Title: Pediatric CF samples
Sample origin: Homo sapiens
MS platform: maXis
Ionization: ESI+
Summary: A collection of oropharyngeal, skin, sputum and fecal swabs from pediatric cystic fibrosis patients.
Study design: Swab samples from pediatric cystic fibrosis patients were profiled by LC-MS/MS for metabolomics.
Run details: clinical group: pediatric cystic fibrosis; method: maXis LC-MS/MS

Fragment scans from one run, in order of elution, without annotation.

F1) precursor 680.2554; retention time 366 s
> 105.0269 : 1%
> 163.0718 : 1%
> 217.0429 : 4%
> 227.1261 : 1%
> 335.2126 : 2%
> 337.1020 : 67%
> 337.2348 : 2%
> 338.1080 : 13%
> 339.1043 : 2%
> 341.1902 : 6%
> 365.1340 : 100%
> 366.1368 : 27%
> 367.1356 : 3%
> 369.0948 : 1%
> 369.1382 : 1%
> 369.1990 : 1%
> 437.1835 : 3%
> 469.0357 : 1%

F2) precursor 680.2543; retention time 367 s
> 149.0544 : 1%
> 217.0433 : 4%
> 309.2001 : 1%
> 325.0131 : 1%
> 335.2145 : 2%
> 337.1039 : 49%
> 338.1058 : 10%
> 338.3002 : 1%
> 339.1101 : 3%
> 341.1905 : 3%
> 365.1336 : 100%
> 366.1358 : 21%
> 367.1379 : 4%
> 369.0958 : 2%
> 381.1289 : 1%
> 437.1927 : 1%
> 473.2642 : 1%
> 493.2325 : 1%

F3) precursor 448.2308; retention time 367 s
> 105.0288 : 21%
> 106.0339 : 6%
> 127.1068 : 5%
> 145.0621 : 21%
> 149.0570 : 35%
> 152.0690 : 5%
> 176.0717 : 9%
> 189.0856 : 8%
> 203.1034 : 5%
> 221.1152 : 60%
> 222.1148 : 12%
> 239.1237 : 23%
> 257.1343 : 20%
> 265.1410 : 100%
> 266.1452 : 12%
> 267.1549 : 7%
> 325.1335 : 8%
> 445.2925 : 5%

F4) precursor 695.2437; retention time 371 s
> 149.0550 : 1%
> 161.1295 : 1%
> 311.1225 : 2%
> 335.2180 : 2%
> 336.2176 : 1%
> 337.1030 : 21%
> 338.1068 : 1%
> 347.1908 : 1%
> 365.1375 : 1%
> 381.1284 : 100%
> 382.1305 : 21%
> 383.1358 : 2%
> 637.2887 : 1%
> 693.3361 : 1%

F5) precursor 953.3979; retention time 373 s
> 288.1769 : 6%
> 311.1177 : 11%
> 337.0974 : 6%
> 381.1323 : 12%
> 382.1288 : 5%
> 392.2311 : 6%
> 469.2607 : 5%
> 511.2744 : 7%
> 512.2715 : 8%
> 573.2939 : 5%
> 586.2350 : 6%
> 639.3236 : 6%
> 667.3499 : 5%
> 763.8148 : 6%
> 893.3735 : 10%
> 894.3585 : 5%
> 896.3855 : 5%
> 953.3964 : 100%

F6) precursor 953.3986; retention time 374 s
> 133.0841 : 6%
> 199.1272 : 7%
> 250.1559 : 6%
> 251.1504 : 7%
> 311.1254 : 11%
> 318.2884 : 6%
> 331.1926 : 6%
> 381.1314 : 5%
> 393.2271 : 11%
> 395.2583 : 5%
> 419.7000 : 6%
> 512.2560 : 6%
> 642.0601 : 5%
> 643.8132 : 5%
> 671.3620 : 6%
> 683.3212 : 9%
> 894.3779 : 6%
> 953.4034 : 100%

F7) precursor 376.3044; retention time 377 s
> 105.0282 : 68%
> 106.0319 : 7%
> 118.0475 : 10%
> 121.0238 : 100%
> 128.0557 : 6%
> 131.1305 : 6%
> 133.0093 : 5%
> 137.0188 : 5%
> 149.0576 : 22%
> 150.0519 : 7%
> 163.0730 : 14%
> 164.9174 : 6%
> 179.0658 : 27%
> 193.0308 : 5%
> 199.9924 : 5%
> 233.0314 : 5%
> 282.2825 : 8%
> 295.2873 : 6%

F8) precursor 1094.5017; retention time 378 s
> 337.1064 : 23%
> 417.2291 : 20%
> 418.2457 : 21%
> 477.2608 : 36%
> 478.2632 : 24%
> 537.2801 : 39%
> 538.2900 : 32%
> 597.3021 : 54%
> 598.3163 : 45%
> 657.3293 : 68%
> 658.3257 : 49%
> 717.3422 : 49%
> 718.3464 : 24%
> 898.4279 : 32%
> 957.4353 : 40%
> 958.4419 : 33%
> 1040.4358 : 20%
> 1094.4880 : 100%

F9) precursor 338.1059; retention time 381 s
> 105.0296 : 48%
> 106.0313 : 23%
> 149.0430 : 20%
> 149.0602 : 35%
> 150.0603 : 11%
> 151.0632 : 51%
> 164.9820 : 19%
> 217.0110 : 12%
> 219.0123 : 24%
> 224.1591 : 15%
> 244.9870 : 12%
> 252.1515 : 17%
> 256.2107 : 11%
> 265.0125 : 14%
> 266.0671 : 13%
> 338.1060 : 100%

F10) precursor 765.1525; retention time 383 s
> 201.1214 : 1%
> 337.1034 : 6%
> 345.0599 : 2%
> 371.0795 : 2%
> 389.0863 : 4%
> 447.0197 : 1%
> 451.0365 : 29%
> 451.2327 : 1%
> 452.0381 : 7%
> 453.0341 : 3%
> 469.0450 : 100%
> 470.0492 : 22%
> 471.0511 : 4%
> 471.1900 : 1%
> 472.0485 : 2%
> 473.0353 : 2%
> 669.3290 : 2%

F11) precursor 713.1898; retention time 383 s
> 149.0562 : 5%
> 285.0637 : 3%
> 337.1024 : 6%
> 338.1052 : 6%
> 371.0780 : 7%
> 389.0864 : 4%
> 399.0727 : 100%
> 399.1868 : 2%
> 400.0751 : 21%
> 401.0738 : 5%
> 402.0497 : 2%
> 403.0647 : 3%
> 411.0563 : 5%
> 417.0845 : 68%
> 418.0874 : 7%
> 420.0640 : 3%
> 451.0296 : 2%
> 709.4710 : 3%

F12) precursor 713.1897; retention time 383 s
> 149.0581 : 3%
> 231.0574 : 6%
> 285.0610 : 6%
> 337.1026 : 11%
> 338.1086 : 4%
> 371.0751 : 4%
> 389.0889 : 6%
> 399.0742 : 100%
> 399.1864 : 3%
> 400.0764 : 19%
> 401.0787 : 6%
> 402.0517 : 4%
> 411.0584 : 4%
> 417.0833 : 69%
> 418.0860 : 10%
> 419.0870 : 3%
> 420.0630 : 4%
> 710.4710 : 2%

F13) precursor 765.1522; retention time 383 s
> 149.0550 : 2%
> 227.1296 : 1%
> 285.0565 : 2%
> 337.1019 : 4%
> 371.0788 : 3%
> 389.0946 : 2%
> 391.2335 : 1%
> 451.0327 : 26%
> 451.2453 : 1%
> 452.0389 : 6%
> 453.0313 : 3%
> 469.0453 : 100%
> 470.0485 : 13%
> 471.0466 : 6%
> 473.0565 : 1%
> 669.3306 : 1%

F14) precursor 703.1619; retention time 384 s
> 133.0822 : 6%
> 149.0563 : 8%
> 215.0219 : 3%
> 267.0562 : 3%
> 285.0639 : 4%
> 334.0936 : 3%
> 337.0947 : 5%
> 353.1934 : 3%
> 355.1025 : 3%
> 389.0453 : 30%
> 390.0509 : 3%
> 391.0456 : 6%
> 393.2567 : 5%
> 407.0552 : 100%
> 408.0565 : 20%
> 409.0547 : 32%
> 410.0609 : 5%
> 425.0648 : 4%

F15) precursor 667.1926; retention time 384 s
> 149.0559 : 4%
> 269.1187 : 2%
> 337.1022 : 24%
> 338.1045 : 4%
> 351.1165 : 22%
> 351.1832 : 3%
> 352.1204 : 2%
> 353.0771 : 100%
> 354.0810 : 19%
> 354.1322 : 3%
> 355.0762 : 10%
> 355.2142 : 6%
> 355.2729 : 3%
> 371.2082 : 3%
> 373.2253 : 19%
> 386.1962 : 2%
> 391.2354 : 7%
> 665.4413 : 12%

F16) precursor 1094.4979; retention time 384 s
> 396.8067 : 25%
> 417.2414 : 52%
> 477.2603 : 57%
> 478.2566 : 24%
> 537.2941 : 51%
> 538.2837 : 42%
> 597.3064 : 100%
> 599.3268 : 26%
> 657.3287 : 87%
> 658.3365 : 70%
> 717.3461 : 55%
> 837.3823 : 43%
> 897.4044 : 61%
> 898.4072 : 28%
> 957.4333 : 42%
> 958.4324 : 48%
> 1017.4504 : 50%
> 1094.4972 : 93%

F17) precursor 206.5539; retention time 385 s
> 100.9874 : 18%
> 105.0291 : 98%
> 107.0800 : 18%
> 116.9973 : 23%
> 126.9702 : 17%
> 147.0802 : 17%
> 147.9788 : 27%
> 149.9825 : 14%
> 160.9850 : 88%
> 161.9923 : 28%
> 165.9872 : 15%
> 178.9993 : 100%
> 180.0000 : 20%
> 181.0304 : 16%
> 184.0031 : 36%
> 189.0377 : 19%
> 197.0085 : 55%
> 202.0121 : 58%

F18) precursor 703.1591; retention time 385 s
> 133.0842 : 2%
> 149.0587 : 9%
> 177.1069 : 4%
> 207.0948 : 2%
> 285.0612 : 5%
> 334.0935 : 2%
> 337.1012 : 3%
> 371.0838 : 4%
> 389.0471 : 18%
> 389.1881 : 2%
> 390.0461 : 6%
> 391.0384 : 11%
> 392.0439 : 2%
> 393.2647 : 2%
> 407.0544 : 100%
> 408.0579 : 13%
> 409.0525 : 23%
> 410.0609 : 4%

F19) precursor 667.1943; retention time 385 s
> 149.0564 : 7%
> 334.0957 : 7%
> 337.1030 : 100%
> 338.1071 : 19%
> 339.1066 : 4%
> 351.0831 : 5%
> 351.1159 : 17%
> 352.1254 : 5%
> 353.0766 : 81%
> 354.0785 : 15%
> 355.0750 : 8%
> 355.2845 : 3%
> 369.1957 : 5%
> 371.2032 : 3%
> 373.2215 : 12%
> 383.0930 : 3%
> 391.2359 : 10%
> 665.4432 : 25%

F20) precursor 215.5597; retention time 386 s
> 77.0322 : 7%
> 91.0505 : 8%
> 98.9719 : 12%
> 105.0297 : 100%
> 106.0327 : 11%
> 111.0782 : 12%
> 125.0921 : 9%
> 146.0894 : 8%
> 160.9881 : 20%
> 178.9983 : 34%
> 183.9998 : 18%
> 197.0079 : 72%
> 201.0393 : 8%
> 202.0090 : 57%
> 202.1003 : 6%
> 212.0307 : 6%
> 212.9798 : 9%
> 213.9697 : 8%

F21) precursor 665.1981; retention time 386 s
> 149.0577 : 5%
> 150.0596 : 1%
> 263.0810 : 1%
> 334.0893 : 1%
> 337.1018 : 100%
> 338.1045 : 16%
> 339.1086 : 3%
> 349.2245 : 1%
> 351.0811 : 4%
> 351.1204 : 5%
> 353.0764 : 30%
> 354.0810 : 4%
> 367.1682 : 2%
> 373.2224 : 1%
> 389.2128 : 1%
> 663.2836 : 1%

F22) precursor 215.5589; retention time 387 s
> 105.0289 : 100%
> 105.0509 : 12%
> 106.0286 : 5%
> 133.0312 : 6%
> 136.9450 : 4%
> 136.9752 : 6%
> 150.9987 : 5%
> 157.0865 : 6%
> 160.9875 : 40%
> 171.9080 : 5%
> 178.9970 : 9%
> 184.0019 : 9%
> 197.0093 : 62%
> 202.0109 : 18%

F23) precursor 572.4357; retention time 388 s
> 125.0925 : 3%
> 133.0803 : 6%
> 134.0846 : 3%
> 149.0547 : 10%
> 155.1018 : 3%
> 191.1102 : 3%
> 259.0905 : 3%
> 261.1067 : 75%
> 261.1746 : 4%
> 262.1163 : 4%
> 285.0679 : 3%
> 313.2740 : 2%
> 326.1124 : 2%
> 334.0937 : 4%
> 337.0633 : 4%
> 337.1025 : 100%
> 338.1063 : 9%
> 569.1891 : 2%

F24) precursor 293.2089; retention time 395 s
> 91.0551 : 10%
> 95.0453 : 14%
> 105.0329 : 14%
> 107.0435 : 20%
> 121.0615 : 20%
> 135.0751 : 10%
> 151.1086 : 45%
> 152.1080 : 10%
> 161.0065 : 10%
> 163.1092 : 11%
> 164.0236 : 12%
> 167.0596 : 9%
> 191.1446 : 14%
> 197.0240 : 14%
> 199.0415 : 18%
> 215.0179 : 10%
> 237.1496 : 12%
> 293.2079 : 100%

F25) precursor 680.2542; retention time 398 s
> 89.0544 : 1%
> 147.0756 : 1%
> 181.0954 : 2%
> 189.1058 : 1%
> 233.0765 : 1%
> 243.0963 : 1%
> 337.1028 : 45%
> 338.1049 : 8%
> 339.1018 : 1%
> 351.1214 : 3%
> 352.1190 : 1%
> 353.0981 : 2%
> 365.1335 : 100%
> 366.1366 : 16%
> 367.1382 : 3%
> 405.1006 : 1%
> 469.0468 : 1%
> 676.9070 : 1%

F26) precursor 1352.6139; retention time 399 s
> 337.0982 : 16%
> 556.3185 : 14%
> 675.3445 : 11%
> 735.3818 : 9%
> 795.3972 : 15%
> 796.3914 : 10%
> 855.4203 : 14%
> 915.4286 : 18%
> 916.4462 : 16%
> 976.4570 : 10%
> 1035.4600 : 20%
> 1036.5068 : 11%
> 1077.3307 : 14%
> 1095.4946 : 11%
> 1155.5109 : 18%
> 1215.5336 : 13%
> 1275.5558 : 26%
> 1352.6097 : 100%

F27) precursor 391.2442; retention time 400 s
> 93.0687 : 5%
> 105.0291 : 100%
> 107.0806 : 7%
> 119.0462 : 8%
> 119.0858 : 5%
> 135.0299 : 5%
> 147.1098 : 5%
> 149.0562 : 20%
> 150.0542 : 5%
> 163.0709 : 38%
> 170.0981 : 5%
> 177.1225 : 5%
> 192.9977 : 6%
> 195.0603 : 5%
> 199.0415 : 5%
> 248.0912 : 5%
> 353.1601 : 7%
> 371.1699 : 9%

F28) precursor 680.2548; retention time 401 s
> 133.0831 : 1%
> 147.0770 : 1%
> 149.0570 : 1%
> 177.1091 : 1%
> 291.2317 : 1%
> 323.1970 : 1%
> 337.1023 : 19%
> 338.1068 : 5%
> 339.1095 : 2%
> 351.1184 : 100%
> 351.2190 : 1%
> 352.1222 : 20%
> 353.1249 : 3%
> 365.1334 : 53%
> 365.1901 : 1%
> 366.1360 : 11%
> 367.1413 : 2%

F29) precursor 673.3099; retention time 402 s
> 89.0531 : 1%
> 131.0810 : 1%
> 133.0828 : 1%
> 147.0786 : 1%
> 149.0580 : 5%
> 150.0623 : 2%
> 163.0732 : 8%
> 164.0753 : 3%
> 247.1998 : 1%
> 289.1164 : 6%
> 329.1473 : 1%
> 345.1774 : 100%
> 346.1816 : 15%
> 347.1812 : 2%
> 351.1171 : 20%
> 352.1217 : 1%
> 365.1371 : 1%

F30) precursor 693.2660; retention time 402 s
> 89.0545 : 2%
> 133.0804 : 6%
> 163.0709 : 3%
> 165.0811 : 2%
> 177.1100 : 5%
> 247.2008 : 5%
> 273.2205 : 2%
> 291.2359 : 2%
> 337.1132 : 2%
> 345.1747 : 3%
> 351.1176 : 69%
> 352.1214 : 10%
> 353.1299 : 2%
> 363.1726 : 2%
> 365.1337 : 100%
> 366.1374 : 18%
> 367.1419 : 3%
> 451.3178 : 2%

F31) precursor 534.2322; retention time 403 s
> 105.0295 : 8%
> 113.0564 : 6%
> 133.0795 : 1%
> 149.0559 : 100%
> 150.0604 : 10%
> 193.0827 : 14%
> 194.0863 : 1%
> 307.1133 : 1%
> 351.1408 : 4%
> 352.1467 : 1%
> 532.3669 : 1%

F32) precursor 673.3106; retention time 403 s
> 89.0567 : 3%
> 119.0442 : 3%
> 133.0818 : 6%
> 147.0770 : 3%
> 149.0572 : 8%
> 163.0715 : 19%
> 177.1078 : 5%
> 227.1272 : 4%
> 247.2015 : 4%
> 289.1137 : 8%
> 331.1858 : 4%
> 337.1064 : 4%
> 345.1789 : 100%
> 346.1824 : 14%
> 347.1873 : 3%
> 351.1186 : 22%
> 352.1213 : 6%
> 365.1321 : 7%

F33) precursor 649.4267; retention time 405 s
> 89.0539 : 6%
> 121.0601 : 3%
> 131.0662 : 3%
> 133.0816 : 18%
> 175.0944 : 3%
> 177.1091 : 12%
> 188.0991 : 3%
> 199.1198 : 3%
> 221.1346 : 6%
> 247.2021 : 6%
> 283.1720 : 4%
> 291.2287 : 9%
> 327.1997 : 3%
> 333.2044 : 3%
> 337.1019 : 100%
> 338.1063 : 19%
> 407.2032 : 3%
> 451.2291 : 3%

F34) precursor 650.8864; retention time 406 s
> 89.0747 : 6%
> 121.0884 : 3%
> 131.0947 : 3%
> 133.1113 : 20%
> 144.1057 : 4%
> 166.1254 : 3%
> 175.1315 : 3%
> 177.1481 : 14%
> 188.1409 : 3%
> 221.1845 : 7%
> 247.2569 : 6%
> 273.2786 : 3%
> 283.2359 : 4%
> 291.2945 : 10%
> 337.1768 : 100%
> 338.1808 : 14%
> 407.2903 : 3%
> 451.3276 : 4%

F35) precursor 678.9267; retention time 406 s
> 89.0743 : 12%
> 133.1118 : 41%
> 165.1256 : 7%
> 175.1328 : 9%
> 177.1476 : 44%
> 188.1417 : 10%
> 221.1834 : 18%
> 247.2575 : 17%
> 254.1949 : 9%
> 291.2943 : 39%
> 335.3280 : 9%
> 337.1760 : 49%
> 338.1799 : 9%
> 351.1954 : 14%
> 365.2141 : 100%
> 366.2198 : 26%
> 407.2968 : 8%
> 451.3238 : 12%

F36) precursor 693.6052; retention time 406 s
> 89.0736 : 25%
> 131.0977 : 17%
> 133.1109 : 86%
> 165.1246 : 36%
> 175.1312 : 50%
> 177.1479 : 100%
> 188.1429 : 19%
> 210.1626 : 21%
> 221.1847 : 43%
> 247.2591 : 32%
> 265.2212 : 19%
> 283.2386 : 20%
> 291.2942 : 55%
> 335.3295 : 18%
> 351.1971 : 58%
> 365.2169 : 76%
> 366.2178 : 16%
> 407.2968 : 35%

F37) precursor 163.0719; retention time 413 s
> 77.0342 : 42%
> 77.0549 : 4%
> 78.0374 : 12%
> 105.0290 : 100%
> 105.0943 : 2%
> 106.0322 : 11%
> 107.0366 : 6%
> 116.0577 : 3%

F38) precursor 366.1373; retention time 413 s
> 93.0653 : 9%
> 105.0290 : 100%
> 105.0495 : 14%
> 105.0694 : 12%
> 106.0296 : 14%
> 123.0385 : 14%
> 163.0681 : 16%
> 164.0779 : 21%
> 164.9766 : 12%
> 179.1387 : 12%
> 199.0174 : 11%
> 215.0301 : 10%
> 219.0118 : 30%
> 223.0157 : 12%
> 233.0259 : 12%
> 348.2691 : 9%
> 353.1959 : 9%
> 366.1347 : 86%

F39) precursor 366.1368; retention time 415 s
> 95.0858 : 15%
> 105.0275 : 100%
> 106.0018 : 15%
> 141.0667 : 11%
> 160.9933 : 10%
> 163.0702 : 15%
> 176.1170 : 12%
> 182.9921 : 10%
> 184.1294 : 8%
> 201.0071 : 9%
> 205.0795 : 9%
> 277.2089 : 12%
> 295.2148 : 14%
> 317.1888 : 13%
> 345.1857 : 13%
> 356.2125 : 12%
> 364.2624 : 12%
> 366.1411 : 82%

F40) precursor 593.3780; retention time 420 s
> 89.0546 : 25%
> 121.0613 : 24%
> 133.0821 : 100%
> 144.0732 : 17%
> 165.0869 : 35%
> 166.0874 : 33%
> 175.0926 : 19%
> 177.1090 : 76%
> 188.0991 : 30%
> 209.1144 : 21%
> 210.1134 : 21%
> 221.1359 : 32%
> 247.2030 : 62%
> 291.2288 : 82%
> 292.2321 : 21%
> 407.2025 : 22%
> 451.2281 : 18%
> 593.3767 : 21%

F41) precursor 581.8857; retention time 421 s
> 89.0538 : 14%
> 121.0608 : 25%
> 131.0652 : 15%
> 133.0821 : 100%
> 165.0878 : 35%
> 175.0930 : 13%
> 177.1094 : 72%
> 209.1136 : 15%
> 219.1234 : 18%
> 221.1370 : 20%
> 247.2019 : 59%
> 248.2030 : 19%
> 273.2238 : 19%
> 291.2296 : 76%
> 292.2337 : 27%
> 305.2445 : 13%
> 451.2284 : 14%
> 548.3199 : 13%

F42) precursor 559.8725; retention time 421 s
> 89.0551 : 19%
> 121.0603 : 28%
> 131.0669 : 8%
> 133.0823 : 100%
> 147.0770 : 11%
> 149.0912 : 12%
> 165.0874 : 29%
> 175.0943 : 7%
> 177.1093 : 53%
> 209.1111 : 8%
> 221.1332 : 18%
> 247.2036 : 50%
> 265.1602 : 7%
> 273.2181 : 14%
> 283.1742 : 9%
> 291.2300 : 65%
> 292.2341 : 14%
> 495.2540 : 7%

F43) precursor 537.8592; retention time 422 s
> 89.0541 : 18%
> 121.0606 : 38%
> 131.0652 : 16%
> 133.0813 : 100%
> 147.0774 : 16%
> 163.0723 : 30%
> 164.0731 : 16%
> 165.0875 : 40%
> 177.1082 : 71%
> 209.1130 : 12%
> 247.2026 : 69%
> 291.2292 : 69%
> 363.1288 : 18%
> 364.1224 : 40%
> 365.1288 : 19%
> 451.2217 : 14%
> 503.1346 : 13%
> 507.1335 : 14%

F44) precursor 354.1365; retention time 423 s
> 105.0290 : 100%
> 106.0317 : 5%
> 163.0719 : 46%
> 164.0763 : 4%
> 181.0307 : 3%
> 199.0417 : 15%
> 200.0453 : 2%
> 201.0384 : 3%
> 221.0629 : 5%
> 239.0793 : 5%
> 263.0863 : 3%
> 281.1012 : 4%
> 303.0674 : 8%
> 304.0712 : 4%
> 325.0933 : 5%
> 326.0898 : 3%
> 343.1007 : 10%
> 344.1070 : 5%

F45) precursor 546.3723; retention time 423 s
> 89.0542 : 18%
> 105.0278 : 18%
> 121.0608 : 23%
> 133.0822 : 75%
> 147.0766 : 19%
> 149.0565 : 76%
> 163.0712 : 100%
> 165.0880 : 38%
> 175.0943 : 22%
> 177.1091 : 60%
> 193.0827 : 20%
> 209.1138 : 15%
> 221.1346 : 31%
> 247.2024 : 56%
> 283.1740 : 14%
> 291.2289 : 72%
> 292.2325 : 14%
> 351.1414 : 36%

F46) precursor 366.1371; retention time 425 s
> 105.0300 : 42%
> 106.0183 : 7%
> 106.0346 : 11%
> 109.0421 : 3%
> 117.0674 : 4%
> 130.9752 : 3%
> 163.0701 : 6%
> 163.9149 : 3%
> 165.0749 : 3%
> 196.1700 : 3%
> 197.0130 : 2%
> 201.0029 : 2%
> 215.0230 : 5%
> 218.9655 : 4%
> 243.0986 : 15%
> 327.0445 : 3%
> 344.0678 : 4%
> 366.1378 : 100%

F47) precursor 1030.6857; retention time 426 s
> 89.0523 : 14%
> 133.0815 : 24%
> 175.0946 : 11%
> 177.1089 : 25%
> 221.1347 : 12%
> 291.2280 : 19%
> 335.2549 : 11%
> 365.1337 : 9%
> 397.2426 : 10%
> 691.3135 : 59%
> 692.3129 : 23%
> 693.3256 : 14%
> 709.3257 : 9%
> 710.3313 : 9%
> 1013.6683 : 19%
> 1014.6666 : 13%
> 1015.6631 : 9%
> 1030.6887 : 100%

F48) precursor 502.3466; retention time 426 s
> 85.0972 : 15%
> 105.0276 : 29%
> 121.0602 : 80%
> 131.0661 : 21%
> 133.0823 : 60%
> 144.0748 : 15%
> 163.0716 : 100%
> 165.0870 : 35%
> 177.1069 : 45%
> 177.1407 : 15%
> 193.1175 : 15%
> 209.1209 : 14%
> 247.2034 : 46%
> 291.2316 : 24%
> 363.1745 : 16%
> 487.1662 : 46%
> 488.1601 : 37%
> 495.2456 : 21%

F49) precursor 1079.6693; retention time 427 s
> 133.0813 : 6%
> 163.0669 : 4%
> 175.0934 : 5%
> 177.1107 : 7%
> 365.1306 : 3%
> 558.1561 : 3%
> 578.3835 : 4%
> 690.9264 : 3%
> 733.3833 : 3%
> 737.2820 : 13%
> 738.2932 : 8%
> 757.3126 : 3%
> 783.8806 : 3%
> 1074.7184 : 5%
> 1075.7368 : 14%
> 1076.7316 : 5%
> 1077.7317 : 3%
> 1079.6726 : 100%

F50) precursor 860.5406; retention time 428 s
> 133.0833 : 4%
> 163.0713 : 4%
> 177.1107 : 2%
> 179.1016 : 2%
> 241.2119 : 2%
> 256.1456 : 2%
> 273.1813 : 2%
> 291.2298 : 3%
> 354.2288 : 2%
> 363.1265 : 1%
> 517.2504 : 4%
> 517.3046 : 2%
> 518.0661 : 2%
> 619.2563 : 2%
> 856.5712 : 3%
> 857.5911 : 2%
> 858.5236 : 3%
> 860.5449 : 100%

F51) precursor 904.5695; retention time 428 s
> 88.0412 : 3%
> 115.0700 : 6%
> 117.0852 : 3%
> 133.0819 : 8%
> 175.0938 : 4%
> 292.2251 : 3%
> 293.1783 : 3%
> 392.1816 : 4%
> 561.2919 : 3%
> 602.2529 : 3%
> 603.2605 : 3%
> 632.2670 : 5%
> 782.8182 : 3%
> 900.5947 : 4%
> 901.5432 : 3%
> 901.6069 : 3%
> 902.6050 : 3%
> 904.5668 : 100%

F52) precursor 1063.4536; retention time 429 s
> 365.1307 : 3%
> 705.3260 : 2%
> 707.3009 : 2%
> 721.3051 : 100%
> 721.4973 : 3%
> 721.5690 : 2%
> 722.3105 : 44%
> 723.3112 : 14%
> 724.3359 : 3%
> 725.2896 : 2%
> 725.3305 : 2%
> 725.3672 : 2%
> 739.3195 : 54%
> 740.3221 : 22%
> 741.3219 : 9%
> 1059.6907 : 6%
> 1060.6940 : 6%
> 1063.4667 : 2%

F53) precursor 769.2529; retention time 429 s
> 89.0547 : 3%
> 133.0821 : 12%
> 163.0725 : 11%
> 177.1077 : 7%
> 215.0201 : 4%
> 247.2045 : 7%
> 291.2255 : 12%
> 323.0751 : 4%
> 365.1330 : 12%
> 381.0965 : 5%
> 399.1074 : 13%
> 427.1036 : 100%
> 428.1104 : 30%
> 429.1021 : 4%
> 445.1133 : 44%
> 446.1165 : 8%
> 766.5223 : 8%
> 767.5135 : 7%

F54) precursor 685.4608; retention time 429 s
> 89.0536 : 16%
> 117.0851 : 16%
> 121.0606 : 18%
> 131.0652 : 25%
> 133.0823 : 98%
> 163.0711 : 32%
> 165.0867 : 27%
> 175.0982 : 17%
> 177.1100 : 77%
> 221.1364 : 33%
> 261.2169 : 29%
> 265.1689 : 15%
> 305.2475 : 38%
> 341.2637 : 28%
> 362.1230 : 40%
> 365.1349 : 22%
> 683.4338 : 100%
> 685.4567 : 32%

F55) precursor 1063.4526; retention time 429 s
> 365.1339 : 8%
> 366.1377 : 2%
> 721.3069 : 100%
> 722.3104 : 53%
> 722.5486 : 2%
> 722.6098 : 2%
> 723.3085 : 6%
> 724.3171 : 2%
> 725.3091 : 3%
> 739.3161 : 53%
> 739.4543 : 2%
> 740.3221 : 20%
> 741.3198 : 6%
> 743.3135 : 2%
> 1059.7063 : 10%
> 1060.6937 : 7%
> 1061.7072 : 3%
> 1063.4453 : 4%

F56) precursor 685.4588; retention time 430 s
> 89.0547 : 26%
> 131.0682 : 13%
> 133.0816 : 49%
> 163.0725 : 16%
> 165.0846 : 12%
> 177.1096 : 31%
> 221.1360 : 13%
> 239.1494 : 12%
> 261.2205 : 15%
> 305.2417 : 24%
> 341.2635 : 24%
> 362.1288 : 67%
> 365.1337 : 25%
> 366.1334 : 12%
> 397.2405 : 14%
> 427.1066 : 12%
> 683.4297 : 100%
> 685.4569 : 26%

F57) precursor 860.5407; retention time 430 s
> 133.0824 : 8%
> 147.0738 : 5%
> 159.1119 : 3%
> 177.1064 : 6%
> 189.1128 : 3%
> 223.1599 : 4%
> 293.2326 : 3%
> 365.1418 : 5%
> 419.2516 : 4%
> 447.2573 : 3%
> 516.1675 : 3%
> 517.3864 : 5%
> 518.2560 : 6%
> 519.2062 : 3%
> 856.5564 : 4%
> 857.5287 : 5%
> 857.5792 : 4%
> 860.5399 : 100%

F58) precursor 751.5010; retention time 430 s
> 121.0589 : 11%
> 131.0678 : 10%
> 133.0819 : 37%
> 167.1029 : 8%
> 175.0943 : 15%
> 177.1087 : 23%
> 221.1328 : 10%
> 261.2162 : 17%
> 291.2261 : 13%
> 305.2420 : 23%
> 349.2719 : 9%
> 365.1352 : 18%
> 411.1256 : 100%
> 412.1296 : 19%
> 747.5627 : 13%
> 748.5731 : 9%
> 749.4418 : 16%
> 749.5001 : 40%

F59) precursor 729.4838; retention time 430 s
> 131.0683 : 4%
> 133.0818 : 18%
> 163.0692 : 4%
> 175.0960 : 5%
> 177.1096 : 16%
> 209.1147 : 5%
> 221.1361 : 6%
> 232.1287 : 4%
> 261.2196 : 4%
> 349.2739 : 6%
> 365.1363 : 12%
> 383.1102 : 8%
> 384.1095 : 9%
> 385.1877 : 5%
> 387.2872 : 5%
> 720.9678 : 4%
> 727.4567 : 100%
> 729.4775 : 15%

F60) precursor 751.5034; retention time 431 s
> 131.0670 : 9%
> 133.0832 : 20%
> 134.0839 : 6%
> 175.0892 : 5%
> 177.1081 : 17%
> 247.2049 : 5%
> 291.2282 : 13%
> 365.1346 : 9%
> 409.1652 : 20%
> 410.1686 : 6%
> 411.1270 : 21%
> 412.1296 : 6%
> 731.5383 : 5%
> 747.5710 : 15%
> 749.4327 : 9%
> 749.5005 : 28%
> 749.5777 : 5%
> 751.5142 : 100%

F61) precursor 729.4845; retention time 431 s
> 89.0547 : 2%
> 131.0671 : 2%
> 133.0811 : 5%
> 144.0729 : 2%
> 175.0932 : 2%
> 177.1075 : 7%
> 199.1201 : 2%
> 221.1339 : 3%
> 261.2183 : 3%
> 265.1564 : 2%
> 305.2484 : 4%
> 349.2642 : 2%
> 365.1354 : 8%
> 383.1075 : 2%
> 384.1077 : 1%
> 387.2342 : 2%
> 389.2667 : 2%
> 727.4572 : 100%

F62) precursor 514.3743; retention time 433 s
> 89.0538 : 19%
> 105.0285 : 13%
> 133.0810 : 100%
> 163.0717 : 59%
> 163.1003 : 12%
> 164.0732 : 10%
> 173.0755 : 12%
> 177.1068 : 48%
> 227.2338 : 10%
> 283.1726 : 11%
> 301.1074 : 23%
> 327.1970 : 15%
> 362.1249 : 89%
> 363.1268 : 22%
> 399.1074 : 10%
> 496.3869 : 11%
> 503.1367 : 57%
> 504.1391 : 28%

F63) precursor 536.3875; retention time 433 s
> 89.0564 : 9%
> 105.0286 : 36%
> 133.0819 : 54%
> 163.0722 : 55%
> 166.0871 : 9%
> 177.1099 : 46%
> 221.1344 : 13%
> 265.1607 : 14%
> 301.1049 : 33%
> 362.1248 : 100%
> 363.1276 : 21%
> 381.0951 : 8%
> 399.1093 : 17%
> 503.1335 : 67%
> 504.1380 : 23%
> 507.1219 : 10%
> 521.1436 : 18%
> 522.1568 : 15%

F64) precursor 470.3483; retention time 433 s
> 89.0564 : 25%
> 111.1159 : 17%
> 113.0548 : 12%
> 125.0809 : 11%
> 133.0827 : 100%
> 163.0709 : 20%
> 177.1082 : 65%
> 195.1196 : 27%
> 215.0242 : 12%
> 221.1355 : 15%
> 244.1647 : 14%
> 262.1340 : 11%
> 283.1734 : 14%
> 291.1502 : 21%
> 303.0724 : 14%
> 333.1841 : 16%
> 403.2967 : 13%
> 411.1273 : 13%

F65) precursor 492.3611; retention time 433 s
> 87.0387 : 9%
> 89.0538 : 15%
> 133.0818 : 100%
> 144.0720 : 12%
> 149.0562 : 15%
> 163.0756 : 17%
> 166.0878 : 14%
> 175.0911 : 10%
> 177.1096 : 65%
> 199.1241 : 17%
> 201.1573 : 10%
> 221.1369 : 34%
> 265.1954 : 9%
> 365.1231 : 14%
> 395.2254 : 9%
> 460.2660 : 9%
> 489.3250 : 9%
> 490.3221 : 12%

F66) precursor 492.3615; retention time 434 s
> 89.0545 : 28%
> 133.0816 : 100%
> 177.1106 : 44%
> 188.0990 : 7%
> 195.1203 : 10%
> 201.1677 : 6%
> 221.1359 : 24%
> 233.0779 : 7%
> 265.1611 : 15%
> 271.2578 : 9%
> 283.1698 : 23%
> 289.1632 : 9%
> 315.2839 : 7%
> 327.1967 : 12%
> 437.2332 : 7%
> 475.3332 : 7%
> 489.2862 : 8%
> 490.3063 : 11%

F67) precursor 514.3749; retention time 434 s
> 89.0562 : 10%
> 117.0875 : 9%
> 131.0623 : 11%
> 133.0816 : 100%
> 175.0931 : 6%
> 177.1082 : 34%
> 221.1348 : 27%
> 239.1476 : 7%
> 265.1590 : 6%
> 283.1731 : 12%
> 301.1049 : 11%
> 303.1057 : 5%
> 327.1955 : 12%
> 362.1271 : 29%
> 399.1019 : 6%
> 495.3893 : 10%
> 503.1403 : 13%
> 504.1367 : 6%

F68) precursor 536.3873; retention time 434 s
> 85.0980 : 21%
> 89.0550 : 47%
> 113.1310 : 12%
> 133.0822 : 72%
> 163.0703 : 68%
> 165.0901 : 16%
> 177.1078 : 85%
> 188.0959 : 14%
> 221.1363 : 38%
> 222.1339 : 13%
> 283.1753 : 16%
> 301.1072 : 31%
> 333.1912 : 13%
> 362.1258 : 100%
> 363.1269 : 16%
> 503.1381 : 35%
> 504.1422 : 19%
> 521.1469 : 24%

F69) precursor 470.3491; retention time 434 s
> 89.0557 : 22%
> 117.0854 : 14%
> 131.0791 : 16%
> 133.0825 : 92%
> 134.0861 : 23%
> 144.0730 : 14%
> 175.0978 : 17%
> 177.1068 : 100%
> 221.1352 : 49%
> 239.1462 : 12%
> 261.1465 : 14%
> 265.1613 : 12%
> 283.1718 : 31%
> 291.2313 : 13%
> 333.1823 : 16%
> 370.7034 : 11%
> 451.3719 : 13%
> 459.2715 : 12%

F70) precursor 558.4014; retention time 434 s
> 89.0556 : 30%
> 105.0293 : 14%
> 133.0819 : 100%
> 149.0565 : 51%
> 163.0705 : 68%
> 165.0848 : 14%
> 175.0926 : 24%
> 177.1081 : 70%
> 221.1383 : 26%
> 239.1479 : 19%
> 261.2246 : 16%
> 283.1725 : 16%
> 289.1573 : 16%
> 365.1526 : 24%
> 371.2262 : 16%
> 449.3538 : 14%
> 539.4205 : 15%
> 543.4777 : 21%

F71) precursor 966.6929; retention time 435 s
> 89.0556 : 7%
> 113.1273 : 5%
> 117.0860 : 16%
> 133.0818 : 47%
> 177.1085 : 37%
> 183.2088 : 13%
> 219.1177 : 6%
> 221.1339 : 10%
> 227.2341 : 5%
> 239.1469 : 6%
> 271.2621 : 7%
> 309.1886 : 6%
> 315.2882 : 10%
> 327.1937 : 6%
> 353.2154 : 6%
> 441.2673 : 6%
> 949.6719 : 8%
> 966.6908 : 100%

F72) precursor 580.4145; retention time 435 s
> 89.0534 : 15%
> 90.0601 : 11%
> 133.0819 : 100%
> 149.0553 : 14%
> 165.0865 : 11%
> 166.0859 : 15%
> 177.1099 : 66%
> 183.2079 : 15%
> 221.1381 : 19%
> 239.1471 : 13%
> 241.2131 : 14%
> 254.1341 : 15%
> 283.1727 : 31%
> 309.1862 : 15%
> 333.1906 : 19%
> 337.1019 : 15%
> 365.1248 : 10%
> 577.3238 : 12%

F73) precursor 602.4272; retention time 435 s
> 89.0555 : 4%
> 133.0815 : 14%
> 163.0707 : 2%
> 175.0988 : 2%
> 177.1096 : 10%
> 183.2089 : 4%
> 221.1340 : 4%
> 261.1068 : 16%
> 261.2179 : 2%
> 283.1675 : 3%
> 301.1364 : 4%
> 302.1381 : 2%
> 305.2473 : 2%
> 333.1864 : 2%
> 365.1335 : 100%
> 366.1381 : 22%
> 367.1386 : 3%
> 385.3394 : 3%

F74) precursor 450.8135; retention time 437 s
> 89.0559 : 39%
> 133.0824 : 100%
> 149.0557 : 22%
> 177.1080 : 62%
> 195.1201 : 12%
> 221.1359 : 23%
> 239.0695 : 12%
> 241.2108 : 24%
> 283.0913 : 17%
> 283.1693 : 21%
> 333.1879 : 13%
> 371.2352 : 9%
> 375.2044 : 9%
> 377.2017 : 10%
> 397.1670 : 11%
> 415.1800 : 18%
> 433.1938 : 46%
> 434.1958 : 10%
